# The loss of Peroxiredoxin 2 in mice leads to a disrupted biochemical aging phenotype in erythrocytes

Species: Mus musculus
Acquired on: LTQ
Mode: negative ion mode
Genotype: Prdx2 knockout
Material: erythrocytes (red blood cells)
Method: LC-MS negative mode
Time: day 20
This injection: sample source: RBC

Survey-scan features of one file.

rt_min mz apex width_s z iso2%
6.01 556.1 1.9e4 3 1 -
6.01 316.6 1.7e4 10 - -
6.02 821.2 3.4e4 25 - -
6.02 135.1 2.8e4 47 - -
6.02 405.5 2.2e4 31 - -
6.02 836.2 3.1e4 24 - -
6.02 354.6 1.7e4 7 - -
6.03 834.0 2.1e5 19 - -
6.04 106.4 5.1e4 6 - -
6.04 560.6 3.3e4 37 - -
6.05 832.6 8.3e4 39 - -
6.05 786.4 2.1e4 8 - -
6.06 804.4 2.2e4 29 - -
6.07 884.7 1.7e4 4 - -
6.08 620.6 2.0e4 4 - -
6.09 113.1 2.8e4 36 - -
6.09 106.1 2.6e4 8 - -
6.09 167.1 1.9e4 54 - -
6.11 835.1 8.0e4 21 - -
6.11 662.7 2.2e4 37 - -
6.11 858.0 2.1e4 8 - -
6.11 173.0 7.6e4 34 - -
6.12 518.5 2.6e4 37 - -
6.12 155.1 1.6e4 2 - -
6.13 183.2 2.3e4 64 - -
6.13 760.6 2.7e4 31 - -
6.13 649.7 2.1e4 27 - -
6.14 874.6 6.1e4 39 - -
6.14 506.5 1.8e4 6 - -
6.15 446.5 6.0e4 39 - -
6.16 164.1 3.1e4 47 - -
6.17 859.5 2.1e4 5 - -
6.17 329.3 1.7e4 5 - -
6.18 875.6 3.2e4 40 - -
6.18 846.2 2.1e4 6 - -
6.18 872.4 1.6e4 9 - -
6.18 186.1 5.4e4 65 - -
6.18 860.2 2.1e4 11 - -
6.19 465.3 7.7e4 2 1 -
6.19 166.1 3.8e4 50 - -
6.20 834.4 1.4e5 3 - -
6.20 847.2 1.7e4 10 - -
6.21 184.1 2.7e4 49 - -
6.22 835.4 3.3e4 5 - -
6.22 886.2 1.6e4 3 - -
6.25 833.7 7.1e4 8 - -
6.25 409.4 1.1e5 3 1 9
6.25 873.6 7.9e4 39 - -
6.25 106.1 2.1e4 5 - -
6.25 870.2 1.6e4 8 - -
6.27 759.6 4.6e4 4 - -
6.28 146.1 1.9e4 26 - -
6.29 159.1 3.8e4 33 - -
6.29 243.1 1.7e4 5 - -
6.29 103.2 1.6e4 50 - -
6.30 145.0 1.4e5 9 - -
6.34 228.9 2.4e4 10 - -
6.35 161.1 2.5e4 49 - -
6.37 106.6 2.8e4 2 - -
6.97 106.4 1.7e4 6 - -
